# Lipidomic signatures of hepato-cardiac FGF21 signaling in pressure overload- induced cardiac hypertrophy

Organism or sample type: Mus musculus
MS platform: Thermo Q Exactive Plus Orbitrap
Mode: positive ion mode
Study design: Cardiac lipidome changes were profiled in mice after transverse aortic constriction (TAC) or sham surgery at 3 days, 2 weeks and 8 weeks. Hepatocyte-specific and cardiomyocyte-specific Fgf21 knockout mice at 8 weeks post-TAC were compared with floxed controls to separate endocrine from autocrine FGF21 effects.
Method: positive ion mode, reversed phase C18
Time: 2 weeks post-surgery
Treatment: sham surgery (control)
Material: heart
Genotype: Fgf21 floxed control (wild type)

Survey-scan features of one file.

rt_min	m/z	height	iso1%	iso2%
0.36	195.1228	1.7e5	-	-
0.47	335.1627	1.4e5	-	-
0.47	321.1475	1.0e5	-	-
0.52	227.2060	1.6e6	-	-
0.52	213.1904	1.1e6	-	-
0.55	160.1330	1.8e6	-	-
0.55	218.1383	1.6e6	-	-
0.55	302.1955	1.3e6	-	-
0.55	187.1438	1.0e6	-	-
0.55	232.1538	1.0e6	-	-
0.55	357.2124	9.4e5	-	-
0.55	328.1959	6.7e5	-	-
0.55	372.2222	6.4e5	-	-
0.55	184.1694	5.9e5	-	-
0.55	158.1537	5.8e5	-	-
0.55	416.2481	4.0e5	-	-
0.55	284.2061	3.4e5	-	-
0.55	246.1695	3.1e5	-	-
0.55	228.1591	2.8e5	-	-
0.55	341.2486	2.8e5	-	-
0.55	164.1068	2.4e5	-	-
0.55	258.1695	2.3e5	-	-
0.58	188.1755	2.1e6	-	-
0.58	288.2162	2.1e6	-	-
0.58	330.2268	1.8e6	-	-
0.58	182.1901	1.6e6	-	-
0.58	567.3635	9.3e5	-	-
0.58	344.2424	4.0e5	-	-
0.58	212.1642	3.1e5	-	-
0.58	180.1380	2.9e5	-	-
0.58	180.1016	2.0e5	-	-
0.58	211.1326	1.9e5	-	-
0.58	167.1066	1.8e5	-	-
0.58	198.1486	1.8e5	-	-
0.58	170.1172	1.8e5	-	-
0.58	342.2271	1.7e5	-	-
0.58	169.0859	1.6e5	-	-
0.58	328.2114	1.4e5	-	-
0.58	165.0909	1.4e5	-	-
0.58	192.1381	1.4e5	-	-
0.58	153.0908	1.4e5	-	-
0.58	208.1807	1.2e5	-	-
0.58	253.1431	1.1e5	-	-
0.58	414.2845	9.2e4	-	-
0.62	251.1848	2.0e6	-	-
0.62	189.0969	1.7e6	-	-
0.62	284.0459	1.5e6	21	26
0.62	376.2678	1.3e6	-	-
0.62	358.2580	1.2e6	-	-
0.62	303.0768	5.9e5	-	-
0.62	241.9991	5.6e5	-	-
0.62	286.2370	5.3e5	-	-
0.62	226.1797	4.9e5	-	-
0.62	332.2424	4.5e5	-	-
0.62	223.9887	3.9e5	-	-
0.62	577.3715	3.7e5	-	-
0.62	261.0300	2.7e5	-	-
0.62	230.2052	2.6e5	-	-
0.62	174.1598	2.6e5	-	-
0.62	222.1485	2.5e5	-	-
0.62	328.2476	2.4e5	-	-
0.62	209.1533	2.3e5	-	-
0.62	156.1493	2.2e5	-	-
0.62	302.2318	2.2e5	-	-
0.62	244.1902	2.2e5	-	-
0.62	356.2425	2.2e5	-	-
0.62	195.1377	2.0e5	-	-
0.62	266.0156	2.0e5	-	-
0.62	202.1286	1.9e5	-	-
0.62	243.9967	1.7e5	-	-
0.62	200.1129	1.7e5	-	-
0.62	525.3533	1.7e5	-	-
0.62	372.2736	1.6e5	-	-
0.62	174.0609	1.5e5	-	-
0.62	207.1074	1.4e5	-	-
0.62	370.2581	1.3e5	-	-
0.62	193.1221	1.2e5	-	-
0.62	346.2580	1.1e5	-	-
0.62	181.1221	1.0e5	-	-
0.65	384.2738	1.8e6	-	-
0.65	228.1954	1.5e6	-	-
0.65	340.2476	1.2e6	-	-
0.65	442.3361	1.0e6	-	-
0.65	540.3622	5.3e5	-	-
0.65	810.0406	3.0e5	-	-
0.65	405.2728	2.1e5	-	-
0.65	474.2856	1.6e5	-	-
0.65	358.2218	1.4e5	-	-
0.65	223.1689	1.3e5	-	-
0.65	166.1225	1.3e5	-	-
0.65	253.1793	1.2e5	-	-
0.65	362.3046	1.1e5	-	-
0.65	239.1274	1.0e5	-	-
0.65	235.1688	9.6e4	-	-
0.68	389.2536	1.4e6	-	-
0.68	366.2633	1.4e6	-	-
0.68	360.2738	1.0e6	-	-
0.68	492.2974	7.1e5	-	-
0.68	718.4594	4.9e5	-	-
0.68	410.2896	4.4e5	-	-
0.68	478.9742	4.2e5	-	-
0.68	440.3365	2.7e5	-	-
0.68	329.0046	2.5e5	-	-
0.68	330.2633	2.3e5	-	-
0.68	237.1845	1.5e5	-	-
0.68	423.9543	1.4e5	-	-
0.68	355.9794	1.0e5	-	-
0.68	314.2682	9.2e4	-	-
0.72	495.3422	6.3e5	-	-
0.72	392.2791	3.9e5	-	-
0.72	442.3521	2.9e5	-	-
0.72	616.4629	2.8e5	-	-
0.72	374.2893	1.2e5	-	-
0.72	293.2105	8.0e4	-	-
0.72	328.2841	7.7e4	-	-
0.72	186.1964	7.5e4	-	-
0.75	483.6462	2.0e6	77	-
0.75	356.2790	4.3e5	-	-
0.75	573.3670	2.3e5	117	-
0.75	634.7558	2.2e5	58	-
0.75	476.0676	1.7e5	-	-
0.75	860.0491	1.5e5	-	-
0.75	476.3196	1.3e5	-	-
0.75	424.9555	1.0e5	-	-
0.79	288.2892	9.8e5	-	-
0.79	348.3254	9.4e5	24	-
0.79	316.2841	1.6e5	-	-
0.79	279.1950	9.7e4	-	-
0.79	426.3209	8.6e4	-	-
0.82	452.3213	2.0e6	-	-
0.82	244.2631	5.3e5	-	-
0.82	522.3998	3.6e5	-	-
0.82	302.2146	3.2e5	-	-
0.82	400.2686	3.0e5	-	-
0.82	214.2526	2.8e5	-	-
0.82	360.3104	2.7e5	-	-
0.82	297.2419	1.5e5	-	-
0.82	191.1792	1.3e5	-	-
0.82	269.2105	7.5e4	-	-
0.83	358.2946	9.9e5	21	16
0.83	454.3883	3.6e5	28	-
0.83	654.4783	3.0e5	-	-
0.83	698.5040	2.8e5	-	-
0.83	295.2263	1.4e5	-	-
0.86	420.3101	1.4e6	28	-
0.86	408.3462	1.0e6	-	-
0.86	542.3237	9.9e5	-	-
0.86	163.0751	9.0e5	-	-
0.86	388.2116	6.4e5	-	-
0.86	321.2417	6.2e5	-	-
0.86	312.2889	5.4e5	-	-
0.86	230.2474	4.2e5	-	-
0.86	402.2261	2.6e5	-	-
0.86	563.3637	2.6e5	88	-
0.86	319.2261	2.5e5	-	-
0.86	343.1532	2.4e5	-	-
0.86	382.2947	2.1e5	-	-
0.86	366.2996	2.0e5	-	-
0.86	304.2843	1.8e5	-	-
0.86	256.2629	1.7e5	-	-
0.86	294.2422	1.4e5	-	-
0.86	464.3364	9.5e4	-	-
0.86	406.3305	9.2e4	-	-
0.86	221.1169	9.0e4	-	-
0.86	394.3312	8.7e4	-	-
0.87	578.0384	1.1e6	103	-
0.87	866.5546	6.1e5	100	-
0.87	433.7808	3.4e5	-	-
0.87	434.0316	3.3e5	-	-
0.87	402.3199	3.3e5	-	-
0.87	500.3602	3.0e5	-	-
0.87	277.1792	1.8e5	-	-
0.87	337.2724	8.6e4	-	-
0.91	446.3251	1.8e6	29	-
0.91	518.3234	6.5e5	-	-
0.91	436.3051	4.0e5	-	-
0.91	616.4622	2.7e5	-	-
0.91	660.4884	2.4e5	-	-
0.91	704.5146	1.9e5	-	-
0.91	195.1223	1.8e5	-	-
0.91	327.2524	1.7e5	-	-
0.94	374.3402	1.3e6	21	-
0.94	510.2820	1.2e6	24	-
0.94	399.2495	1.2e6	-	-
0.94	486.3545	8.8e5	-	-
0.94	384.3099	7.4e5	20	-
0.94	468.3076	6.6e5	-	-
0.94	300.3254	5.0e5	-	-
0.94	590.3208	4.7e5	-	-
0.94	500.3702	4.5e5	-	-
0.94	528.4097	4.0e5	-	-
0.94	410.3255	3.3e5	-	-
0.94	280.2628	3.1e5	-	-
0.94	296.2577	3.1e5	-	-
0.94	256.2992	3.1e5	-	-
0.94	572.4355	2.9e5	-	-
0.94	428.3358	2.3e5	-	-
0.94	390.3207	2.2e5	-	-
0.94	269.2468	1.9e5	-	-
0.94	404.3362	1.1e5	-	-
